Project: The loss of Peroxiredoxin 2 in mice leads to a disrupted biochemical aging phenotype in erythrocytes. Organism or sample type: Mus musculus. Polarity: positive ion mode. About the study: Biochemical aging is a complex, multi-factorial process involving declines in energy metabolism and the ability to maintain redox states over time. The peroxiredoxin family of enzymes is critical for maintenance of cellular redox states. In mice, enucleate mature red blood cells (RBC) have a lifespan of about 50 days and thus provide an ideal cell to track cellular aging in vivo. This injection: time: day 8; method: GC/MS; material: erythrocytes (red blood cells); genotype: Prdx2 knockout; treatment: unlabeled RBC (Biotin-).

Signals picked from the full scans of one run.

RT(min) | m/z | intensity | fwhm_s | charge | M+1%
3.17 | 123.1 | 9.2e4 | 1 | - | -
3.17 | 83.1 | 7.8e4 | 2 | - | -
3.17 | 93.0 | 3.8e5 | 1 | - | -
3.17 | 183.1 | 3.6e5 | 1 | 1 | 19
3.17 | 52.1 | 3.3e5 | 1 | - | -
3.17 | 117.1 | 3.3e5 | 1 | - | -
3.17 | 137.0 | 2.7e5 | 1 | - | -
3.17 | 79.0 | 2.5e5 | 1 | - | -
3.17 | 144.8 | 2.2e5 | 2 | - | -
3.17 | 65.4 | 2.2e5 | 2 | - | -
3.17 | 67.0 | 1.9e5 | 2 | - | -
3.17 | 150.1 | 1.9e5 | 1 | - | -
3.17 | 87.0 | 1.8e5 | 1 | - | -
3.17 | 98.2 | 1.7e5 | 2 | - | -
3.17 | 182.1 | 1.5e5 | 1 | - | -
3.17 | 95.0 | 1.2e5 | 2 | - | -
3.17 | 106.9 | 1.2e5 | 1 | - | -
3.17 | 94.0 | 1.1e5 | 1 | - | -
3.17 | 81.1 | 1.1e5 | 1 | - | -
3.17 | 65.0 | 9.4e4 | 2 | - | -
3.17 | 136.1 | 9.0e4 | 1 | - | -
3.17 | 143.3 | 7.6e4 | 2 | - | -
3.18 | 51.2 | 1.9e5 | 1 | - | -
3.18 | 54.2 | 1.2e5 | 2 | - | -
3.18 | 63.2 | 8.1e4 | 3 | - | -
3.18 | 88.3 | 2.5e5 | 1 | - | -
3.18 | 60.1 | 2.3e5 | 2 | - | -
3.18 | 283.3 | 7.2e4 | 2 | - | -
3.20 | 118.1 | 7.2e4 | 3 | - | -
3.20 | 187.0 | 1.2e5 | 3 | - | -
3.20 | 102.1 | 7.4e4 | 1 | - | -
3.23 | 120.2 | 1.5e5 | 2 | - | -
3.23 | 130.8 | 9.4e4 | 1 | - | -
3.24 | 66.0 | 1.0e5 | 3 | - | -
3.24 | 146.4 | 1.8e5 | 3 | - | -
3.25 | 96.1 | 1.1e5 | 2 | - | -
3.25 | 209.1 | 1.1e5 | 9 | - | -
3.25 | 112.1 | 1.3e5 | 1 | - | -
3.25 | 194.1 | 9.7e4 | 2 | - | -
3.25 | 67.0 | 8.6e4 | 2 | - | -
